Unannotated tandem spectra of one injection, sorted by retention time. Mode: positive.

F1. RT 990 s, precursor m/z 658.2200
163.0602 ... 6, 237.0792 ... 100, 238.0796 ... 28, 239.0756 ... 41, 311.0977 ... 5

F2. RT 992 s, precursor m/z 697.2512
262.2460 ... 7, 362.2701 ... 8, 417.1475 ... 22, 505.4940 ... 10, 516.5172 ... 80, 517.5896 ... 8, 525.2578 ... 7, 534.4474 ... 21, 535.8575 ... 7, 555.5848 ... 9, 579.0325 ... 14, 599.3470 ... 12, 607.3307 ... 10, 623.2566 ... 15, 625.7520 ... 12, 638.4930 ... 100, 639.5469 ... 12, 640.6700 ... 14, 657.2174 ... 7, 665.4468 ... 7, 666.2332 ... 11, 680.4836 ... 7

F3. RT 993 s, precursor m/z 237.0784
104.0753 ... 25, 137.0746 ... 5, 201.1882 ... 11, 207.0084 ... 6, 218.1792 ... 20, 219.1975 ... 100, 225.1262 ... 12

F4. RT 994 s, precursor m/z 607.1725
149.0448 ... 18, 163.0605 ... 100, 181.0710 ... 19, 207.0323 ... 6, 221.0842 ... 10, 225.0428 ... 19, 237.0794 ... 55, 241.0375 ... 4, 281.0512 ... 28, 299.0615 ... 21, 311.0980 ... 23, 341.0173 ... 5, 355.0687 ... 4, 359.0288 ... 5

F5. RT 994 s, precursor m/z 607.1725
132.9474 ... 8, 148.9981 ... 7, 162.9698 ... 79, 207.0169 ... 4, 236.9891 ... 100, 281.0035 ... 7, 311.0270 ... 75, 354.9801 ... 6, 385.0446 ... 73, 428.9951 ... 6, 551.2809 ... 7

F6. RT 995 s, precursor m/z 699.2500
184.0710 ... 13, 207.0272 ... 11, 281.0757 ... 23, 282.0322 ... 23, 340.1745 ... 14, 355.1158 ... 90, 356.1691 ... 100, 370.1414 ... 13, 373.0869 ... 16, 413.5021 ... 11, 415.0867 ... 22, 457.5454 ... 14, 518.5576 ... 12, 576.5990 ... 22, 578.1027 ... 47, 596.0716 ... 23, 614.3567 ... 15, 623.3770 ... 28, 639.4962 ... 77, 640.5015 ... 18, 652.4753 ... 17, 682.5106 ... 15

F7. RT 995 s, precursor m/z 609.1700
147.0654 ... 6, 149.0448 ... 19, 163.0603 ... 100, 164.0594 ... 11, 165.0565 ... 17, 181.0711 ... 15, 225.0426 ... 15, 227.0392 ... 7, 237.0794 ... 42, 238.0811 ... 14, 239.0755 ... 19, 281.0514 ... 16, 282.0502 ... 6, 283.0467 ... 12, 299.0634 ... 12, 300.0626 ... 7, 301.0587 ... 13, 311.0996 ... 10, 312.1025 ... 6, 313.0952 ... 9, 343.0157 ... 4

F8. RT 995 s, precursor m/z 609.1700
132.9655 ... 7, 149.0711 ... 9, 162.9598 ... 100, 164.0491 ... 20, 165.0014 ... 23, 181.0531 ... 12, 223.1746 ... 6, 237.0473 ... 95, 238.0291 ... 29, 239.0736 ... 51, 283.0496 ... 7, 311.0509 ... 65, 312.1599 ... 19, 313.0796 ... 61, 384.9757 ... 52, 386.0668 ... 15, 387.0113 ... 57, 459.4289 ... 5, 548.2838 ... 5, 552.4005 ... 6, 590.9136 ... 13, 591.7958 ... 5

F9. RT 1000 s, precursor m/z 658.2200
163.0607 ... 6, 237.0794 ... 100, 238.0801 ... 26, 239.0758 ... 42, 311.0977 ... 4

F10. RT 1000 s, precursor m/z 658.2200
236.9907 ... 13, 239.0719 ... 7, 608.2021 ... 13, 609.0874 ... 100

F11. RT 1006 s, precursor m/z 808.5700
183.9838 ... 45, 221.9843 ... 7, 537.2362 ... 20, 550.1921 ... 4, 606.4340 ... 5, 620.4107 ... 5, 621.3572 ... 26, 648.4888 ... 19, 649.3772 ... 54, 650.3451 ... 100, 666.3448 ... 17, 678.3981 ... 13, 694.3826 ... 5, 723.4892 ... 6, 762.4419 ... 10

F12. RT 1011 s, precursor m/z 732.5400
183.9637 ... 100, 184.9713 ... 27, 186.0818 ... 12, 591.4305 ... 6

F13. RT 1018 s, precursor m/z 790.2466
149.0447 ... 18, 184.0731 ... 42, 221.0843 ... 6, 223.0637 ... 15, 225.0428 ... 13, 237.0792 ... 70, 266.9987 ... 13, 281.0508 ... 36, 285.0097 ... 31, 299.0616 ... 26, 311.0981 ... 5, 341.0173 ... 47, 355.0695 ... 100, 359.0285 ... 33, 371.0992 ... 4, 415.0374 ... 7, 429.0887 ... 11

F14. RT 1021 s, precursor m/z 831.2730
184.0164 ... 100, 185.0674 ... 10, 355.1542 ... 11, 357.0443 ... 5, 445.3148 ... 5, 489.0397 ... 34, 505.0613 ... 7, 529.4074 ... 5, 563.1354 ... 6, 577.2094 ... 6, 649.2390 ... 6, 711.0148 ... 14, 727.1088 ... 22, 750.6954 ... 7, 764.3720 ... 5, 772.4388 ... 22, 773.6905 ... 11, 794.5491 ... 6, 796.8774 ... 5, 814.9860 ... 5, 818.2145 ... 5

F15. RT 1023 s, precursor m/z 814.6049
146.9817 ... 39, 184.0733 ... 91, 188.8232 ... 4, 283.1593 ... 4, 323.2817 ... 4, 339.1321 ... 4, 348.3938 ... 6, 470.8364 ... 5, 520.3835 ... 4, 556.6408 ... 4, 591.3492 ... 4, 603.6677 ... 5, 609.4890 ... 21, 626.7715 ... 5, 631.4695 ... 100, 755.4565 ... 15, 796.5811 ... 9

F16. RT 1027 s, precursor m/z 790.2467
149.0447 ... 8, 184.0731 ... 100, 223.0638 ... 4, 225.0419 ... 5, 237.0792 ... 34, 266.9990 ... 5, 281.0511 ... 16, 285.0099 ... 12, 299.0611 ... 10, 341.0174 ... 20, 355.0698 ... 40, 359.0280 ... 13, 429.0887 ... 4

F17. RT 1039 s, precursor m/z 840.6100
183.9498 ... 5, 524.3282 ... 7, 598.3505 ... 5, 599.4827 ... 5, 603.4910 ... 24, 627.5627 ... 22, 654.5296 ... 8, 655.5687 ... 29, 657.4601 ... 21, 658.4432 ... 4, 753.5306 ... 7, 780.6572 ... 45, 781.4567 ... 61, 782.5330 ... 100, 793.4349 ... 4, 802.5053 ... 63, 803.5311 ... 28, 808.5352 ... 5, 811.5343 ... 6

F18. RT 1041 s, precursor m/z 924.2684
147.0658 ... 5, 149.0448 ... 10, 207.0323 ... 5, 221.0844 ... 6, 223.0638 ... 8, 225.0454 ... 7, 267.0002 ... 14, 281.0511 ... 28, 285.0099 ... 28, 293.0767 ... 4, 299.0613 ... 22, 341.0168 ... 37, 351.1145 ... 5, 354.2816 ... 4, 355.0701 ... 100, 359.0287 ... 34, 371.0973 ... 4, 406.2675 ... 4, 415.0376 ... 5, 429.0905 ... 9, 642.8588 ... 5

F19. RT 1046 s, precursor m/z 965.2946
355.9069 ... 14, 397.2564 ... 16, 665.2542 ... 10, 723.4736 ... 14, 778.6355 ... 22, 779.6177 ... 44, 780.5890 ... 12, 802.6121 ... 66, 803.5638 ... 25, 804.5952 ... 18, 828.5878 ... 82, 829.5844 ... 100, 830.3378 ... 18, 870.0242 ... 12, 879.4989 ... 22, 880.5530 ... 22, 906.3601 ... 13, 907.3713 ... 49, 928.7042 ... 11, 929.4251 ... 21, 946.3597 ... 15, 947.6713 ... 45

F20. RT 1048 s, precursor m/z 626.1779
149.0448 ... 5, 221.0844 ... 15, 237.0794 ... 14, 239.0949 ... 5, 266.9988 ... 4, 281.0512 ... 12, 285.0097 ... 9, 299.0617 ... 9, 355.0699 ... 100, 400.9844 ... 7, 415.0368 ... 7

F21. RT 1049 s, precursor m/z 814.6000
627.5145 ... 14, 628.5408 ... 18, 629.5079 ... 100, 673.4679 ... 12, 756.5172 ... 68

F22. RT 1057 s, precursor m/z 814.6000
95.0851 ... 5, 184.0733 ... 100, 341.3050 ... 21, 342.3087 ... 21, 343.3103 ... 12, 502.3303 ... 18, 503.3319 ... 6, 628.5375 ... 8, 629.5428 ... 43, 796.5792 ... 5

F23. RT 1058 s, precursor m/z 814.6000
627.5822 ... 13, 628.5825 ... 18, 629.5599 ... 100, 756.5396 ... 22

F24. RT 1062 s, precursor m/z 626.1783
149.0449 ... 8, 163.0605 ... 6, 221.0845 ... 18, 237.0795 ... 25, 239.0951 ... 6, 266.9990 ... 5, 281.0513 ... 15, 285.0098 ... 10, 299.0618 ... 12, 355.0701 ... 100, 371.0651 ... 7, 400.9848 ... 11, 415.0370 ... 9

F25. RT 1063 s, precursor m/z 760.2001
120.9661 ... 5, 164.0082 ... 9, 184.0733 ... 100, 185.0770 ... 36, 186.0777 ... 26, 207.0327 ... 5, 223.0638 ... 39, 225.0429 ... 16, 266.9990 ... 12, 281.0512 ... 43, 285.0098 ... 22, 297.0815 ... 4, 299.0616 ... 32, 341.0174 ... 14, 355.0699 ... 92, 359.0290 ... 11, 371.1014 ... 5, 429.0886 ... 11, 597.4880 ... 6, 619.4692 ... 20

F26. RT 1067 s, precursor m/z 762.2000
184.0733 ... 23, 223.0637 ... 60, 224.0641 ... 15, 225.0478 ... 24, 266.9997 ... 12, 281.0514 ... 59, 282.0519 ... 18, 283.0481 ... 24, 285.0098 ... 33, 286.0106 ... 12, 287.0068 ... 15, 299.0618 ... 44, 300.0629 ... 16, 301.0582 ... 17, 341.0177 ... 13, 355.0698 ... 100, 356.0703 ... 52, 357.0677 ... 82, 431.0867 ... 12, 573.4885 ... 11, 579.4913 ... 10, 620.4764 ... 14

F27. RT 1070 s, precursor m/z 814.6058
91.0534 ... 5, 95.0853 ... 6, 109.1008 ... 4, 119.0855 ... 5, 184.0732 ... 100, 341.3062 ... 10, 342.3084 ... 17, 500.3096 ... 4, 629.5436 ... 32, 796.5727 ... 6

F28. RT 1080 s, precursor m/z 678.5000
95.0853 ... 4, 184.0734 ... 33, 535.4723 ... 10, 536.4759 ... 13, 537.4789 ... 100

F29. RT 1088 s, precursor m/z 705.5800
184.0732 ... 100, 185.0769 ... 26, 186.0777 ... 11

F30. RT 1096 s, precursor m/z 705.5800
184.0731 ... 100, 185.0768 ... 25, 186.0775 ... 11

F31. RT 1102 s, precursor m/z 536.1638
147.0656 ... 13, 149.0448 ... 53, 167.0554 ... 7, 221.0844 ... 14, 223.0637 ... 11, 281.0511 ... 100, 299.0616 ... 76, 326.9657 ... 12, 341.0175 ... 16, 344.9763 ... 17, 359.0285 ... 12, 415.0367 ... 57, 503.1073 ... 4

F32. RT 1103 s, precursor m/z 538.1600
281.0367 ... 10, 282.0526 ... 5, 283.0237 ... 14, 505.0634 ... 46, 521.0159 ... 100

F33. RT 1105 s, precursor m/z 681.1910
149.0447 ... 9, 163.0604 ... 26, 181.0713 ... 5, 221.0840 ... 8, 225.0430 ... 5, 237.0793 ... 100, 281.0510 ... 12, 299.0609 ... 8, 311.0982 ... 5, 355.0694 ... 6

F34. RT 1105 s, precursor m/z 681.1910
163.0491 ... 11, 206.9612 ... 5, 222.9786 ... 5, 237.0052 ... 100, 311.0307 ... 11, 384.9930 ... 8, 458.9922 ... 11

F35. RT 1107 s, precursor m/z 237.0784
89.0354 ... 12, 103.9866 ... 100, 123.1112 ... 13, 135.0147 ... 11, 158.9346 ... 18, 177.0103 ... 14, 179.0608 ... 4, 206.9281 ... 9, 219.1574 ... 91

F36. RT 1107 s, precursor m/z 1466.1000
732.4718 ... 64, 733.4993 ... 100, 734.4854 ... 51, 746.5007 ... 8, 747.5276 ... 11, 748.5039 ... 7, 1407.0448 ... 6

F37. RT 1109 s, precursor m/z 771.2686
184.0103 ... 100, 185.0554 ... 9, 711.4137 ... 53, 712.4249 ... 17

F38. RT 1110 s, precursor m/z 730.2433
184.0183 ... 15, 237.0558 ... 17, 681.0647 ... 100

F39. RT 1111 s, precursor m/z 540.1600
147.0656 ... 13, 149.0447 ... 60, 149.0619 ... 12, 150.0435 ... 13, 151.0416 ... 47, 223.0793 ... 13, 281.0514 ... 25, 282.0512 ... 30, 283.0483 ... 100, 284.0487 ... 29, 285.0450 ... 36, 299.0605 ... 21, 300.0616 ... 18, 301.0585 ... 77, 302.0587 ... 22, 303.0561 ... 35, 345.0128 ... 13, 346.9729 ... 20, 348.9704 ... 18, 417.0348 ... 26, 418.0340 ... 22, 419.0318 ... 71

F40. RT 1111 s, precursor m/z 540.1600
283.0379 ... 15, 285.1484 ... 6, 507.0068 ... 44, 523.0398 ... 100

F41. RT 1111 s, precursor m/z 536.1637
147.0655 ... 13, 149.0448 ... 52, 167.0554 ... 6, 221.0843 ... 15, 223.0636 ... 11, 239.0948 ... 5, 281.0511 ... 100, 299.0615 ... 72, 326.9655 ... 11, 341.0175 ... 17, 344.9763 ... 16, 359.0285 ... 11, 415.0367 ... 55

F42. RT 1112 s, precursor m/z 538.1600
147.0656 ... 19, 149.0448 ... 93, 150.0436 ... 11, 151.0415 ... 28, 167.0559 ... 12, 221.0840 ... 16, 223.0662 ... 17, 281.0510 ... 99, 282.0515 ... 39, 283.0482 ... 99, 299.0613 ... 72, 300.0620 ... 31, 301.0590 ... 84, 328.9623 ... 15, 342.0159 ... 8, 343.0158 ... 22, 344.9761 ... 11, 346.9736 ... 21, 361.0266 ... 16, 415.0343 ... 15, 416.0359 ... 15, 417.0347 ... 100

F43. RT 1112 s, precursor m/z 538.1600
281.0587 ... 12, 282.0482 ... 6, 283.0811 ... 14, 299.0237 ... 4, 504.1346 ... 4, 505.0903 ... 51, 520.4907 ... 15, 521.1167 ... 100

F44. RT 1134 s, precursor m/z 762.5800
124.9997 ... 4, 184.0732 ... 100, 185.0768 ... 49, 186.0776 ... 48, 187.0813 ... 12

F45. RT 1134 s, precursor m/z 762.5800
184.0647 ... 100, 185.0656 ... 55, 186.0482 ... 58, 187.0882 ... 17

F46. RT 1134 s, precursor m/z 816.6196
675.5055 ... 29, 758.5328 ... 100, 759.6392 ... 4, 799.6651 ... 10

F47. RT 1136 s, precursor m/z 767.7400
184.0617 ... 100, 185.1591 ... 25, 348.4240 ... 8, 480.3981 ... 7, 527.2225 ... 18, 625.7015 ... 9, 708.5268 ... 70

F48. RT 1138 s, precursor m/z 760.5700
184.0309 ... 100, 185.0278 ... 29, 186.1284 ... 11

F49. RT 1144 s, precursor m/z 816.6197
184.0291 ... 17, 502.2665 ... 45, 503.4078 ... 16, 504.4232 ... 29, 505.3646 ... 10, 550.2569 ... 5, 631.5775 ... 42, 663.9887 ... 8, 674.8319 ... 32, 675.5261 ... 93, 676.5729 ... 9, 757.7247 ... 22, 758.5566 ... 100, 797.5797 ... 5, 799.5885 ... 9

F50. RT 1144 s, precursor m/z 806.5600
146.9819 ... 52, 184.0734 ... 24, 601.5198 ... 28, 623.5016 ... 100, 747.4938 ... 62, 806.5672 ... 39

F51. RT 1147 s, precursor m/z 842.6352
184.0857 ... 8, 657.5428 ... 9, 659.5331 ... 12, 783.5044 ... 53, 784.5581 ... 100

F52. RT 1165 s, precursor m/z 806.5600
146.9818 ... 43, 184.0733 ... 8, 601.5197 ... 24, 623.5015 ... 100, 747.4937 ... 63, 806.5671 ... 38

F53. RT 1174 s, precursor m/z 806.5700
146.9818 ... 49, 184.0732 ... 15, 601.5192 ... 27, 623.5009 ... 100, 747.4933 ... 50, 806.5667 ... 27

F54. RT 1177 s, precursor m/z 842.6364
184.0031 ... 7, 657.5377 ... 13, 701.5709 ... 5, 782.4863 ... 6, 783.5202 ... 29, 784.5435 ... 100

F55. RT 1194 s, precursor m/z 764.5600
146.9818 ... 36, 279.2681 ... 8, 559.5087 ... 11, 581.4907 ... 16, 705.4834 ... 100, 764.5558 ... 30

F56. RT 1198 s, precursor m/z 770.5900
183.9577 ... 100, 184.9670 ... 28, 185.9752 ... 10

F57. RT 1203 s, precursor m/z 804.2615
237.0730 ... 29, 533.1147 ... 5, 754.3159 ... 12, 755.1855 ... 100

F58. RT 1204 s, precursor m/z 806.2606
184.0732 ... 5, 237.0793 ... 100, 238.0799 ... 27, 239.0758 ... 25, 311.0977 ... 6, 623.5009 ... 5

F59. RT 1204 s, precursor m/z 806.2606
237.0874 ... 20, 238.0213 ... 6, 239.0810 ... 6, 623.5078 ... 4, 747.4208 ... 13, 757.0569 ... 100

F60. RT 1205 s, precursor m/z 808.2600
184.0732 ... 29, 237.0794 ... 100, 238.0800 ... 50, 239.0760 ... 65, 240.0773 ... 13, 241.0726 ... 6, 311.0959 ... 5, 313.0956 ... 6, 624.5043 ... 7

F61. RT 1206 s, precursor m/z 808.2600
237.0612 ... 11, 238.0746 ... 7, 239.0952 ... 8, 748.5212 ... 11, 757.7147 ... 5, 759.1136 ... 100

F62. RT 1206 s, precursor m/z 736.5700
184.0733 ... 100, 185.0769 ... 25, 186.0777 ... 10

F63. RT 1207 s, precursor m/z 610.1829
149.0449 ... 15, 221.0845 ... 32, 239.0952 ... 10, 266.9991 ... 9, 281.0513 ... 19, 285.0099 ... 20, 299.0618 ... 14, 355.0701 ... 100, 400.9846 ... 15, 415.0370 ... 11, 418.9955 ... 5

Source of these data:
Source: Homo sapiens
Acquired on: LTQ Velos ETD
Material: blood plasma
Clinical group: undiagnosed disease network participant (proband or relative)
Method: LC-MS/MS lipidomics, positive mode
Data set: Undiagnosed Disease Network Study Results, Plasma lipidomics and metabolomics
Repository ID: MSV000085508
